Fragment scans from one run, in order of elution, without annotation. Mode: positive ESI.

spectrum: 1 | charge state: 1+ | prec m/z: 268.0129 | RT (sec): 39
130.9819 | 37
155.0017 | 32
164.0168 | 12
173.0123 | 65
175.0303 | 15
180.0115 | 32
182.9993 | 12
186.9914 | 40
201.0071 | 38
205.0022 | 24
219.0179 | 61
237.0282 | 17
244.9969 | 72
263.0072 | 100
//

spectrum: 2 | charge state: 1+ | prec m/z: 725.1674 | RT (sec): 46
185.0425 | 10
203.0544 | 1
204.0270 | 7
231.0511 | 3
295.0819 | 1
365.1141 | 1
366.0798 | 100
367.0828 | 20
368.0960 | 3
382.0747 | 8
//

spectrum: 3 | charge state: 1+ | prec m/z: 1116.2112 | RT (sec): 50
226.0024 | 30
238.0027 | 24
240.0177 | 29
247.9871 | 22
256.0130 | 53
258.0293 | 19
265.9966 | 66
280.0127 | 100
298.0229 | 64
401.0291 | 26
457.0191 | 45
475.0274 | 20
577.0615 | 56
578.0645 | 19
//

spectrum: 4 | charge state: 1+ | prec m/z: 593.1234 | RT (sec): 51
147.0303 | 2
169.0490 | 2
185.0422 | 73
186.0490 | 5
202.0121 | 1
203.0528 | 18
231.0270 | 3
231.0477 | 38
232.0551 | 4
365.0790 | 4
382.0049 | 4
382.0748 | 100
383.0787 | 19
384.0875 | 3
//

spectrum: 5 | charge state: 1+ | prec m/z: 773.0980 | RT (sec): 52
158.9762 | 43
195.9691 | 100
225.9798 | 84
234.9899 | 90
235.9677 | 53
241.9748 | 58
251.9588 | 56
252.9666 | 98
253.9746 | 65
269.9699 | 38
277.9742 | 88
295.9845 | 45
413.0049 | 69
414.0095 | 41
//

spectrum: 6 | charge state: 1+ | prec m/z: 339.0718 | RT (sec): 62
119.0496 | 10
136.0628 | 1
147.0442 | 100
148.0481 | 11
163.0406 | 2
176.0365 | 2
196.9015 | 1
204.0317 | 2
221.1365 | 1
294.0643 | 2
315.8892 | 2
322.0560 | 13
323.1279 | 2
339.0768 | 2
//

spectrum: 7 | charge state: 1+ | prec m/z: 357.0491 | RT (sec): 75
98.9764 | 12
116.9871 | 6
119.0505 | 12
147.0441 | 92
148.0493 | 14
219.0178 | 79
220.9377 | 6
232.9955 | 7
237.0280 | 100
263.0262 | 6
268.9949 | 11
311.0482 | 13
329.0546 | 74
330.0631 | 5
//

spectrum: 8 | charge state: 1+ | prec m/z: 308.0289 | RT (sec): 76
84.9606 | 21
98.9764 | 29
100.1132 | 10
116.9867 | 16
132.9826 | 31
147.0451 | 11
150.9935 | 33
158.9989 | 22
177.0085 | 10
193.0048 | 42
206.9813 | 41
248.9951 | 11
267.0020 | 79
285.0127 | 100
//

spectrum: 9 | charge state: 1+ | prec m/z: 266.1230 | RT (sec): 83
84.9607 | 63
93.0708 | 16
95.0863 | 17
120.0823 | 18
136.0638 | 73
147.0461 | 81
189.2176 | 17
204.1050 | 100
216.8939 | 17
220.9094 | 72
221.9098 | 19
237.9107 | 56
238.9208 | 20
244.8887 | 30
//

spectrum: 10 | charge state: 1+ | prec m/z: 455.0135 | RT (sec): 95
85.0514 | 4
158.9979 | 5
163.0392 | 60
211.0303 | 5
219.0001 | 14
237.0072 | 98
238.0145 | 6
255.0177 | 100
256.0233 | 9
273.0280 | 62
274.0340 | 6
303.0215 | 4
321.0338 | 12
339.0443 | 7
//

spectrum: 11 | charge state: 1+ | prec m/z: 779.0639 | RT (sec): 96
145.0305 | 12
158.9980 | 6
163.0392 | 95
177.0093 | 11
218.9971 | 22
237.0072 | 100
255.0175 | 36
264.9908 | 21
273.0284 | 21
295.0145 | 6
321.0328 | 6
409.0152 | 11
436.9929 | 7
454.9977 | 43
//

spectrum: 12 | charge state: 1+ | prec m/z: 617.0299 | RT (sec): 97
131.0033 | 24
132.9830 | 19
145.0295 | 11
150.9936 | 31
158.9986 | 20
163.0390 | 100
177.0098 | 34
190.9889 | 11
221.0004 | 25
237.0071 | 77
255.0173 | 34
264.9857 | 39
283.0012 | 11
454.9983 | 66
//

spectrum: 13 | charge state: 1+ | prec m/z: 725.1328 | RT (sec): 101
84.9598 | 24
210.0075 | 40
222.0077 | 29
231.9920 | 27
240.0181 | 66
250.0023 | 46
264.0178 | 22
385.0347 | 45
403.0455 | 24
425.0293 | 80
426.0324 | 22
443.0400 | 100
485.0502 | 26
545.0720 | 41
//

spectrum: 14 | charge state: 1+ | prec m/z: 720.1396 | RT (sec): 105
147.0443 | 9
169.0261 | 6
185.0423 | 10
186.0164 | 3
203.0529 | 4
204.0300 | 1
231.0115 | 15
231.0515 | 4
366.0378 | 5
366.0800 | 100
367.0834 | 19
368.0947 | 2
377.0544 | 5
377.0916 | 3
//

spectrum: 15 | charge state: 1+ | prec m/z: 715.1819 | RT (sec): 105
85.0291 | 2
119.0505 | 3
136.0411 | 3
147.0442 | 72
148.0475 | 6
163.0413 | 3
164.0344 | 100
165.0382 | 8
182.0450 | 59
183.0486 | 5
447.3550 | 2
//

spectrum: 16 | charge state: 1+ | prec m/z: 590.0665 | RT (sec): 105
210.0079 | 17
222.0076 | 28
224.0238 | 30
240.0180 | 100
258.0281 | 24
264.0179 | 25
280.0129 | 54
282.0290 | 15
298.0229 | 47
322.0229 | 74
340.0349 | 50
391.9919 | 24
409.0321 | 16
572.0558 | 28
//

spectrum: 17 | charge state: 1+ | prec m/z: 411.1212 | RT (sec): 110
81.9365 | 2
85.0289 | 3
90.0616 | 2
127.0409 | 3
185.0438 | 4
203.0528 | 42
215.1303 | 3
231.1035 | 15
239.0247 | 5
249.1098 | 100
250.1128 | 17
251.0918 | 4
295.1683 | 4
//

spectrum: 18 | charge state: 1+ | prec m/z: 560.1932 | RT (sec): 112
110.0610 | 16
140.0682 | 100
141.0727 | 4
147.0443 | 40
203.0850 | 5
287.0546 | 76
288.0608 | 9
//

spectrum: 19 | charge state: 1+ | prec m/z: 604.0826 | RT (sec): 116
219.0204 | 5
228.1627 | 6
252.0208 | 6
270.0330 | 14
287.0598 | 5
294.0281 | 26
312.0384 | 20
336.0385 | 17
380.0952 | 100
381.1047 | 7
396.0614 | 16
414.0721 | 7
484.0830 | 5
586.0738 | 9
//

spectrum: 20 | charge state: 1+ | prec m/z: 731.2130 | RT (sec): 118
85.0285 | 1
124.0392 | 2
150.0550 | 10
166.0499 | 18
167.0535 | 1
178.0498 | 100
179.0533 | 10
194.0448 | 20
195.0483 | 2
196.0604 | 26
197.0638 | 3
212.0553 | 7
447.3460 | 1
//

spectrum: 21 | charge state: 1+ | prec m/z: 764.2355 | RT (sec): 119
85.0285 | 5
95.0491 | 2
110.0601 | 3
122.0600 | 2
123.0440 | 3
127.0389 | 2
138.0549 | 5
166.0498 | 92
167.0533 | 8
194.0447 | 100
195.0482 | 10
212.0552 | 65
213.0586 | 7
294.0276 | 3
//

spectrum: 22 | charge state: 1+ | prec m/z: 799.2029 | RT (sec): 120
166.0499 | 4
185.0420 | 86
186.0455 | 6
191.0551 | 16
203.0524 | 18
209.9847 | 6
231.0475 | 53
232.0509 | 4
246.0370 | 3
266.9817 | 5
291.9899 | 4
396.0900 | 15
426.1005 | 100
427.1038 | 22
//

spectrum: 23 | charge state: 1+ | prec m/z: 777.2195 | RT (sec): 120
123.0440 | 5
137.0471 | 5
153.0544 | 5
166.0499 | 90
167.0533 | 8
181.0369 | 12
194.0447 | 100
195.0483 | 11
196.0604 | 60
197.0638 | 6
212.0553 | 36
224.0554 | 96
225.0592 | 12
242.0658 | 21
//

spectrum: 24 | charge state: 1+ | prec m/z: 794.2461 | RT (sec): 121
85.0285 | 3
137.0471 | 4
153.0545 | 5
166.0499 | 19
181.0368 | 11
194.0448 | 19
196.0604 | 63
197.0638 | 7
212.0552 | 11
224.0554 | 100
225.0591 | 13
242.0658 | 50
243.0690 | 6
447.3461 | 2
//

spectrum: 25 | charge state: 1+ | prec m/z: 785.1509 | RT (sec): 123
240.0182 | 63
252.0178 | 33
254.0332 | 81
258.0286 | 51
262.0025 | 41
270.0290 | 57
272.0444 | 56
280.0122 | 58
282.0282 | 53
294.0281 | 100
312.0382 | 61
387.0497 | 34
429.0603 | 38
485.0497 | 67
//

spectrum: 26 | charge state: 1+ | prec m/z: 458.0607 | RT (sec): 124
98.9754 | 12
219.0178 | 15
237.0284 | 17
254.0335 | 100
255.0367 | 16
270.0282 | 64
272.0440 | 85
273.0471 | 12
282.0282 | 13
288.0385 | 18
294.0280 | 98
295.0303 | 14
310.0234 | 16
312.0387 | 89
//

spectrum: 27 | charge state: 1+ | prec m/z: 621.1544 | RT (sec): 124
107.0493 | 4
140.0684 | 4
150.0572 | 4
184.1703 | 5
185.0421 | 100
186.0455 | 9
203.0525 | 16
216.0304 | 3
231.0475 | 60
232.0509 | 6
287.0544 | 8
379.0936 | 4
396.0903 | 68
397.0941 | 11
//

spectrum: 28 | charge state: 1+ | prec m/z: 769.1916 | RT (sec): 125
185.0153 | 12
185.0420 | 100
203.0522 | 15
231.0476 | 59
294.0331 | 12
305.0101 | 30
312.0449 | 12
329.0538 | 17
333.0066 | 30
371.0659 | 13
396.0901 | 94
397.1014 | 18
447.0713 | 11
465.0717 | 14
//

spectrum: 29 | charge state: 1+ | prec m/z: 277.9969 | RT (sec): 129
84.9598 | 100
85.9641 | 1
86.0965 | 15
102.9703 | 23
120.9808 | 11
149.0253 | 1
192.0643 | 1
220.0581 | 2
228.0179 | 3
240.0181 | 3
248.0529 | 4
258.0288 | 3
268.0130 | 2
277.9964 | 4
//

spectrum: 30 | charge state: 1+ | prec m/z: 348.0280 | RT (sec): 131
151.9794 | 22
181.9899 | 47
209.9849 | 100
210.9878 | 12
212.0013 | 22
212.9843 | 10
221.9851 | 23
237.9800 | 28
239.9958 | 52
255.9899 | 46
265.9744 | 36
283.9847 | 11
307.0009 | 23
325.0108 | 11
//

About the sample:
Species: Zea mays with Bacillus subtilis
Acquired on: Q-Exactive
Study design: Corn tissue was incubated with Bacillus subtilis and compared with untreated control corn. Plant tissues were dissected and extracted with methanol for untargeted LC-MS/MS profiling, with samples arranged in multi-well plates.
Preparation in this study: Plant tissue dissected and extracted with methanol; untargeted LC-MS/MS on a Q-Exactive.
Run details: material: corn plant tissue; treatment: Bacillus subtilis inoculation; extract: methanol
Dataset: Corn-Bacillus Interaction V
Repository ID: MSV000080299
